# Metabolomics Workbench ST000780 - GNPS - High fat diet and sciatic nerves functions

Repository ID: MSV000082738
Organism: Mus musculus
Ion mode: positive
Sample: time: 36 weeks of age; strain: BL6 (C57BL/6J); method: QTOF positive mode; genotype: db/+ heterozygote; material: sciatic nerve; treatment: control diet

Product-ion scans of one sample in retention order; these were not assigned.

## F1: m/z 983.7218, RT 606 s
(184.0743) 0.045;
(195.0363) 0.283;
(789.6117) 0.437;
(825.6838) 0.190;
(901.7217) 1.000;
(983.7097) 0.745

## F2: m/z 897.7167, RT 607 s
(261.2208) 0.061;
(263.2365) 0.045;
(337.2733) 0.040;
(339.2882) 0.039;
(548.4717) 0.040;
(573.4861) 0.060;
(574.4886) 0.099;
(575.5005) 0.072;
(576.5039) 0.120;
(597.4854) 0.407;
(598.4885) 0.686;
(599.5004) 0.681;
(600.5024) 1.000;
(601.5167) 0.403;
(602.5190) 0.691;
(624.5040) 0.036;
(625.5159) 0.077;
(626.5200) 0.178;
(862.7318) 0.135;
(880.7407) 0.917;
(894.8884) 0.052

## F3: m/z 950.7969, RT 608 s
(265.2514) 0.010;
(339.2897) 0.010;
(381.2976) 0.012;
(449.3622) 0.010;
(463.3773) 0.023;
(464.3868) 0.008;
(465.3960) 0.030;
(491.3743) 0.019;
(493.3872) 0.168;
(509.3809) 0.089;
(521.4186) 0.009;
(601.5163) 0.017;
(602.5245) 0.012;
(603.5327) 0.164;
(604.5295) 0.008;
(605.5334) 0.026;
(619.5288) 0.031;
(649.5126) 0.007;
(679.5692) 0.028;
(748.6415) 0.008;
(763.6672) 0.038;
(773.6331) 0.014;
(774.6595) 0.026;
(791.6717) 0.014;
(792.6696) 0.023;
(808.6750) 0.006;
(933.7668) 0.009;
(950.7992) 1.000

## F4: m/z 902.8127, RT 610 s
(83.0873) 0.010;
(100.1138) 0.144;
(184.0737) 0.058;
(185.0779) 0.011;
(186.0771) 0.006;
(575.4953) 0.009;
(576.4979) 0.005;
(598.4791) 0.008;
(717.6686) 0.010;
(844.6714) 0.014;
(899.8411) 0.015;
(899.9278) 0.006;
(902.8032) 1.000

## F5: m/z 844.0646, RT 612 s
(124.9969) 0.070;
(135.1133) 0.041;
(184.0727) 0.860;
(521.4813) 0.086;
(545.4425) 0.056;
(545.4541) 0.069;
(547.4661) 0.523;
(549.4778) 0.199;
(571.4714) 0.245;
(573.4860) 1.000;
(575.4980) 0.141;
(575.5132) 0.057;
(577.4981) 0.071;
(577.5118) 0.180;
(577.5354) 0.030;
(599.4892) 0.144;
(601.5208) 0.093;
(603.5342) 0.031;
(628.6024) 0.042;
(659.6018) 0.130;
(659.6180) 0.054;
(827.7148) 0.101;
(841.9789) 0.098;
(842.0342) 0.061

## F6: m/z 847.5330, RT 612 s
(237.2208) 0.048;
(263.2363) 0.055;
(311.2578) 0.032;
(547.4681) 0.574;
(548.4708) 0.659;
(549.4828) 0.571;
(550.4857) 0.637;
(573.4833) 0.615;
(574.4861) 0.739;
(575.4969) 0.970;
(576.5001) 1.000;
(578.5150) 0.045;
(601.5157) 0.145;
(602.5189) 0.300;
(603.5310) 0.032;
(604.5333) 0.073;
(812.7147) 0.056;
(830.7252) 0.336;
(845.0353) 0.061

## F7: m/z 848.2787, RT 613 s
(547.4702) 0.197;
(548.4731) 0.391;
(549.4831) 0.275;
(550.4885) 0.425;
(551.4919) 0.080;
(573.4853) 0.206;
(574.4883) 0.483;
(575.4988) 0.526;
(576.5026) 1.000;
(577.5076) 0.201;
(601.5129) 0.038;
(602.5198) 0.106;
(603.5238) 0.034;
(830.7258) 0.091;
(831.7313) 0.035

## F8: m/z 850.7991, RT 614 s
(548.4733) 0.110;
(549.4791) 0.268;
(550.4788) 0.520;
(551.4885) 0.529;
(552.4954) 0.401;
(553.4999) 0.246;
(574.4866) 0.113;
(575.4924) 0.356;
(576.4963) 0.728;
(577.5034) 1.000;
(578.5096) 0.997;
(579.5128) 0.580;
(603.5182) 0.049;
(604.5233) 0.073;
(605.5295) 0.078;
(833.7346) 0.231

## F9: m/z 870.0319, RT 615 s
(184.0708) 0.532;
(313.2670) 0.119;
(547.4591) 0.322;
(548.4805) 0.337;
(549.4904) 0.480;
(550.5103) 0.090;
(551.4810) 0.090;
(571.4807) 0.329;
(572.4709) 0.107;
(573.4831) 1.000;
(574.5125) 0.092;
(575.5057) 0.556;
(576.5101) 0.092;
(577.4763) 0.092;
(577.5305) 0.161;
(579.5334) 0.092;
(595.4760) 0.141;
(597.4734) 0.438;
(598.4811) 0.203;
(599.4885) 0.204;
(599.5110) 0.309;
(601.5062) 0.078;
(601.5223) 0.196;
(602.5529) 0.094;
(603.5327) 0.416;
(625.5278) 0.168;
(852.7365) 0.112;
(853.7166) 0.178

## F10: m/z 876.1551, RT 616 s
(573.4839) 0.093;
(574.4885) 0.379;
(575.4936) 0.810;
(576.4999) 1.000;
(577.5077) 0.962;
(578.5110) 0.788;
(579.5216) 0.100;
(580.5262) 0.065;
(599.4995) 0.045;
(600.5038) 0.169;
(601.5096) 0.408;
(602.5162) 0.612;
(603.5234) 0.661;
(604.5269) 0.586;
(605.5352) 0.031;
(840.7390) 0.060;
(858.7502) 0.515

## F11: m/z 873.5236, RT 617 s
(237.2206) 0.031;
(245.2259) 0.033;
(261.2214) 0.050;
(263.2368) 0.094;
(264.2400) 0.042;
(265.2524) 0.043;
(313.2737) 0.031;
(337.2731) 0.037;
(339.2892) 0.049;
(550.4877) 0.034;
(573.4837) 0.900;
(574.4868) 0.920;
(575.4980) 0.989;
(576.5012) 1.000;
(577.5162) 0.250;
(578.5188) 0.351;
(599.5001) 0.570;
(600.5030) 0.749;
(601.5146) 0.825;
(602.5171) 0.932;
(603.5349) 0.040;
(604.5342) 0.079;
(838.7310) 0.151;
(855.7387) 0.065;
(856.7396) 0.816;
(870.9695) 0.082

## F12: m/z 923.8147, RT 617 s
(269.2253) 0.032;
(287.2360) 0.035;
(293.2251) 0.038;
(311.2348) 0.086;
(312.2399) 0.035;
(313.2620) 0.083;
(339.2885) 0.073;
(340.2928) 0.038;
(575.5017) 0.433;
(576.5042) 0.639;
(577.5170) 0.618;
(578.5200) 1.000;
(600.5056) 0.033;
(601.5153) 0.272;
(602.5206) 0.487;
(603.5336) 0.051;
(604.5338) 0.105;
(623.5010) 0.244;
(624.5053) 0.508;
(625.5160) 0.093;
(626.5190) 0.197;
(649.5170) 0.171;
(650.5190) 0.402;
(651.5314) 0.043;
(652.5347) 0.122;
(888.7507) 0.049;
(906.7593) 0.566;
(920.8290) 0.064
